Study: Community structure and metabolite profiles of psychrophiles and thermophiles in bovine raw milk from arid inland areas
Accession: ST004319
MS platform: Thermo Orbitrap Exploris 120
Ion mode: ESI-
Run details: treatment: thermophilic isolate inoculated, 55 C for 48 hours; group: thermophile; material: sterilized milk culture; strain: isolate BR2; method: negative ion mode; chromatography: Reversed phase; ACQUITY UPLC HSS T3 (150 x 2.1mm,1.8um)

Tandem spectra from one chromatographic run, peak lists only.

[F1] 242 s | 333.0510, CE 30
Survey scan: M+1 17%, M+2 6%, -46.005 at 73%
154.948 / 999, 117.253 / 152, 79.985 / 150, 85.253 / 139, 53.416 / 137, 201.094 / 133

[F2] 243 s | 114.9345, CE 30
114.934 / 999, 102.989 / 152, 61.017 / 61

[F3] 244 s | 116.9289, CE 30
116.929 / 999, 99.926 / 21, 73.030 / 13

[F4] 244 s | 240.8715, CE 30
240.873 / 999, 74.974 / 285

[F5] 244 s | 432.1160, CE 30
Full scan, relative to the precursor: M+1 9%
255.093 / 999, 96.773 / 985, 106.101 / 788

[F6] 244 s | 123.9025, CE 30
123.903 / 999, 94.030 / 83, 83.037 / 68

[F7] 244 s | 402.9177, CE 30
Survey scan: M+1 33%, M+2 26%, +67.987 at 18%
158.979 / 999, 174.957 / 681, 326.291 / 547, 56.034 / 459

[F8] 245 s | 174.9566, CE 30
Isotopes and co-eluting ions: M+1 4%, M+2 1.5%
146.962 / 999, 44.998 / 215, 174.957 / 83, 118.967 / 82, 130.060 / 44

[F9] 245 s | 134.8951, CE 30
134.895 / 999, 41.041 / 21

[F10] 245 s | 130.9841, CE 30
102.989 / 999, 68.999 / 628, 54.906 / 398

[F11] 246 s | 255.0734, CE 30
237.869 / 999, 255.071 / 970, 246.305 / 912, 226.825 / 873, 54.018 / 768

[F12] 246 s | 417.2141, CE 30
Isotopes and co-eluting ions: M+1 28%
352.961 / 999, 77.509 / 910, 140.805 / 882, 53.807 / 873, 64.200 / 853

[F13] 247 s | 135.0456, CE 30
134.895 / 999, 135.046 / 246, 134.048 / 30, 134.867 / 28

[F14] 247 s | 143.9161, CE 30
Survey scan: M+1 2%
99.926 / 999, 143.916 / 315, 58.293 / 55, 135.018 / 52, 88.846 / 43, 81.700 / 42

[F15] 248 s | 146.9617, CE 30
118.967 / 999, 44.998 / 935, 52.921 / 659, 48.008 / 641, 89.037 / 630, 101.917 / 607

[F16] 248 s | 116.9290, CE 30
116.929 / 999, 99.926 / 20, 73.030 / 11

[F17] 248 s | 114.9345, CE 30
114.935 / 999, 51.962 / 50, 86.900 / 43

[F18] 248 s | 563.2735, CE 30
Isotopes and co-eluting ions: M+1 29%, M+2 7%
218.079 / 999, 193.983 / 883, 262.734 / 879, 85.095 / 855

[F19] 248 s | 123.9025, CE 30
123.903 / 999, 94.031 / 76

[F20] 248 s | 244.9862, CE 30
180.991 / 999, 64.819 / 462, 108.443 / 451, 112.817 / 427, 178.959 / 407, 147.055 / 398

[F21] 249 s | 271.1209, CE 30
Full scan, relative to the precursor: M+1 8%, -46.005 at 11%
122.062 / 999, 271.121 / 906, 114.935 / 398, 191.064 / 348, 71.931 / 341, 51.968 / 331

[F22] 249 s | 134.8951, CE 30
134.895 / 999, 57.952 / 20

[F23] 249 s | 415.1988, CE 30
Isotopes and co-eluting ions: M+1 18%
379.682 / 999, 106.027 / 772, 150.126 / 759, 223.314 / 740, 99.357 / 721, 290.562 / 680

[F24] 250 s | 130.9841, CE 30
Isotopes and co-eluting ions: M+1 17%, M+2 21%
102.990 / 999, 68.999 / 812, 44.998 / 488

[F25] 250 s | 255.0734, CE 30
237.870 / 999, 130.043 / 828

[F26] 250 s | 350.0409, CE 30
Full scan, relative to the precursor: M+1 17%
69.955 / 999, 264.111 / 845, 247.320 / 782, 61.989 / 747, 57.574 / 735, 56.389 / 685, 138.638 / 681

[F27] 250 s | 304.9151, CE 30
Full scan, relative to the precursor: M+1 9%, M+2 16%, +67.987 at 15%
174.956 / 999, 146.962 / 293, 254.442 / 235, 197.146 / 223, 91.164 / 182, 57.140 / 179, 70.166 / 170

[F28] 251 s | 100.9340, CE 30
100.934 / 999, 73.030 / 432, 59.014 / 109, 57.035 / 76

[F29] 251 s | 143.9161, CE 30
99.926 / 999, 143.916 / 303, 56.396 / 48, 76.768 / 45, 90.750 / 43, 75.417 / 43, 105.459 / 42

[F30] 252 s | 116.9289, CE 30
116.929 / 999, 99.926 / 20, 73.030 / 12

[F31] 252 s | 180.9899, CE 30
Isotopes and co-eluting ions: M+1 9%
180.990 / 999, 168.082 / 804, 48.121 / 693, 61.886 / 640

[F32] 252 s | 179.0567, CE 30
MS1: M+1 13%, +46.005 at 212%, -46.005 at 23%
179.059 / 999, 150.088 / 896, 145.660 / 762

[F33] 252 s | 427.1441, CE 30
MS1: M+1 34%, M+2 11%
100.934 / 999, 116.929 / 799, 322.053 / 441, 293.050 / 419, 88.927 / 364

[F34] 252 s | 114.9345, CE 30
114.935 / 999, 102.990 / 73, 61.916 / 56, 98.295 / 45, 48.628 / 42, 49.438 / 42, 49.405 / 40

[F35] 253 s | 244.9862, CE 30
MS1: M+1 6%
180.990 / 999, 216.971 / 255, 130.984 / 92, 154.948 / 83, 158.979 / 60

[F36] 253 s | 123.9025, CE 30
123.903 / 999, 94.031 / 91, 63.430 / 61, 49.206 / 60, 46.737 / 59, 60.678 / 58, 105.632 / 53, 74.336 / 53

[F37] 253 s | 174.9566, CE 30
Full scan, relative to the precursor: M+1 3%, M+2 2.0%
146.962 / 999, 44.998 / 212, 118.967 / 86, 174.957 / 86, 130.060 / 47

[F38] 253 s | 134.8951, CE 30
134.895 / 999, 48.914 / 19, 72.043 / 17

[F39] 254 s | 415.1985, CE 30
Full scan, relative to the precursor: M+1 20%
100.031 / 999, 403.132 / 974, 162.182 / 912, 83.027 / 832

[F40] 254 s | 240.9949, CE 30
225.151 / 999, 122.905 / 574, 77.888 / 483

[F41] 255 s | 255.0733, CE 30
237.870 / 999, 59.014 / 534, 93.061 / 516, 78.927 / 508, 186.899 / 503

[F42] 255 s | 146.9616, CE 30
118.967 / 999, 102.934 / 558, 100.965 / 425, 59.712 / 373, 52.464 / 349, 42.489 / 331

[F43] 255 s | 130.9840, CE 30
102.989 / 999, 68.998 / 795, 73.030 / 485, 71.931 / 409, 52.910 / 379

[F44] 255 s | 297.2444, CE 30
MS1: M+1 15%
297.247 / 999, 170.089 / 268, 127.110 / 214, 75.030 / 198

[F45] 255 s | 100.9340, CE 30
100.934 / 999, 73.030 / 468, 59.014 / 144, 57.035 / 120

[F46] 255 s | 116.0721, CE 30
116.072 / 999, 99.926 / 322

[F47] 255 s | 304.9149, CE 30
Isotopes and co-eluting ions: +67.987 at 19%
174.957 / 999, 100.735 / 358, 151.231 / 335, 145.171 / 323, 66.212 / 288

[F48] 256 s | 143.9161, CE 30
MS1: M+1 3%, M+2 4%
99.926 / 999, 143.917 / 219, 45.040 / 61, 111.883 / 58

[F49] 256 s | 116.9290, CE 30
116.929 / 999, 99.926 / 22, 73.030 / 11

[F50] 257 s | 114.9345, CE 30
114.935 / 999, 102.990 / 141, 56.944 / 74, 58.990 / 73, 54.022 / 66, 102.920 / 60

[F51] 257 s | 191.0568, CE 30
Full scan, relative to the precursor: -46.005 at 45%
129.020 / 999, 191.055 / 630, 110.980 / 514, 53.778 / 489
